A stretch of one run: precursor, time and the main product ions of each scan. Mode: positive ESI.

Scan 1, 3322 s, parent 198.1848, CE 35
66.9930 | 20; 69.0012 | 46; 71.0333 | 13; 71.9589 | 20; 79.0344 | 21; 81.0333 | 54; 81.9724 | 5; 83.0952 | 95; 86.0784 | 12; 90.9191 | 4; 92.9943 | 39; 95.0836 | 56; 96.9862 | 100; 100.0829 | 37; 106.9510 | 71; 109.1232 | 10; 110.9898 | 30; 114.0405 | 34; 119.0656 | 4; 121.0634 | 60; 123.0628 | 8; 124.0250 | 9; 125.0825 | 33; 128.1283 | 37; 135.1394 | 14; 138.0654 | 5; 139.0168 | 11; 141.9998 | 5; 156.9510 | 37; 163.0931 | 19; 180.0843 | 40; 181.1199 | 14

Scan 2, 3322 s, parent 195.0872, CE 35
89.0008 | 10; 133.0505 | 15; 135.1540 | 5; 138.0024 | 100; 150.9812 | 9; 153.0802 | 3; 153.9552 | 14; 177.1328 | 19

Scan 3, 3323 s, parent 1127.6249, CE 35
917.0793 | 69; 961.0624 | 47; 1028.0055 | 100; 1065.3483 | 59; 1090.9446 | 47; 1091.9087 | 16; 1113.2329 | 53

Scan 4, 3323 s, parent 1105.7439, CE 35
1033.8710 | 29; 1076.0322 | 45; 1082.0103 | 100; 1087.7974 | 51

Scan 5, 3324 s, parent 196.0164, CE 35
89.0508 | 3; 110.0789 | 5; 133.0344 | 4; 137.9982 | 88; 139.0751 | 16; 151.1002 | 3; 151.9888 | 10; 152.8678 | 3; 154.8600 | 100; 177.1509 | 7; 178.2185 | 9; 179.1864 | 3

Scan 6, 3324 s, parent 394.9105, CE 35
133.0422 | 4; 155.9059 | 13; 182.9065 | 7; 185.0361 | 10; 191.2006 | 3; 201.0757 | 13; 213.1922 | 5; 227.1324 | 4; 239.8786 | 12; 243.1497 | 4; 245.0609 | 8; 251.2723 | 8; 267.8333 | 7; 287.1592 | 13; 293.0823 | 4; 299.9515 | 20; 309.1818 | 3; 333.2588 | 15; 335.1680 | 17; 337.2065 | 9; 341.1421 | 5; 352.0932 | 8; 353.2411 | 40; 353.9698 | 7; 355.0589 | 3; 357.2666 | 6; 358.6829 | 13; 368.8157 | 4; 371.8966 | 8; 373.9810 | 6; 377.3748 | 100; 383.3296 | 11; 384.1224 | 3; 385.2368 | 12; 393.0450 | 4

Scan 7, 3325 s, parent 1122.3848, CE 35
634.1410 | 4; 658.0876 | 4; 666.4094 | 3; 678.2637 | 4; 767.1144 | 3; 778.1390 | 14; 779.1702 | 6; 859.1031 | 3; 878.0409 | 33; 879.0824 | 10; 890.1776 | 41; 891.2252 | 18; 965.2887 | 4; 969.9027 | 5; 970.9658 | 7; 990.1321 | 100; 991.2760 | 46; 1078.7449 | 7; 1099.4747 | 5; 1105.1196 | 3

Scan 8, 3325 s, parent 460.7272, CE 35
151.1876 | 6; 222.0431 | 10; 265.2928 | 10; 271.1264 | 6; 309.3132 | 12; 310.3304 | 13; 335.1132 | 6; 339.3137 | 6; 344.3856 | 4; 355.3973 | 15; 366.3052 | 5; 372.2505 | 6; 373.0267 | 5; 379.8894 | 3; 396.3044 | 22; 397.3606 | 10; 401.8897 | 7; 410.9006 | 6; 413.0003 | 5; 414.1215 | 28; 416.8971 | 3; 419.3613 | 59; 420.0797 | 15; 430.2790 | 3; 437.7409 | 4; 439.4488 | 11; 442.2997 | 100; 443.2359 | 31

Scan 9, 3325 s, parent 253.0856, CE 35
83.0809 | 3; 94.9409 | 3; 104.9527 | 4; 129.0388 | 7; 132.9812 | 6; 136.0676 | 4; 145.0059 | 5; 151.0058 | 42; 166.0556 | 3; 166.9261 | 5; 168.9621 | 9; 175.0543 | 12; 177.0147 | 14; 195.0025 | 6; 197.0750 | 11; 207.2124 | 14; 208.8895 | 3; 210.0378 | 6; 212.0004 | 10; 217.1991 | 14; 221.0786 | 5; 224.1415 | 8; 225.1352 | 31; 229.9953 | 6; 233.0239 | 6; 235.0233 | 100; 238.0813 | 5; 244.2048 | 3

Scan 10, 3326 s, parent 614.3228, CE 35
223.1003 | 5; 226.9539 | 48; 274.0281 | 11; 287.9197 | 16; 314.1610 | 9; 374.8889 | 7; 415.0236 | 35; 439.3104 | 15; 472.3303 | 15; 473.5630 | 12; 506.7208 | 8; 508.2661 | 50; 509.0884 | 36; 515.5681 | 8; 526.2689 | 53; 529.1201 | 31; 530.3704 | 24; 533.4592 | 25; 543.8845 | 12; 552.5952 | 84; 553.4028 | 15; 555.4542 | 9; 556.9464 | 8; 558.4695 | 28; 567.8710 | 56; 569.8711 | 20; 573.9756 | 31; 585.0609 | 7; 586.8621 | 19; 592.6401 | 68; 595.7059 | 100; 596.5365 | 100; 597.4131 | 24; 605.4046 | 35

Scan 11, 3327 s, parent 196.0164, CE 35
89.0113 | 4; 95.0038 | 3; 106.9422 | 4; 110.0471 | 4; 135.1138 | 5; 138.0665 | 97; 139.0979 | 21; 151.9593 | 5; 154.9313 | 100; 163.0789 | 5; 178.1976 | 11; 179.0573 | 3; 181.1356 | 3

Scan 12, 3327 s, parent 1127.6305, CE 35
662.3544 | 100; 1000.5684 | 22; 1067.0468 | 27; 1099.7607 | 10; 1112.7844 | 38

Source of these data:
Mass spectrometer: LTQ-FT (Thermo Fisher Scientific)
Run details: blank or medium control
Study: LC-MS analysis of parsley
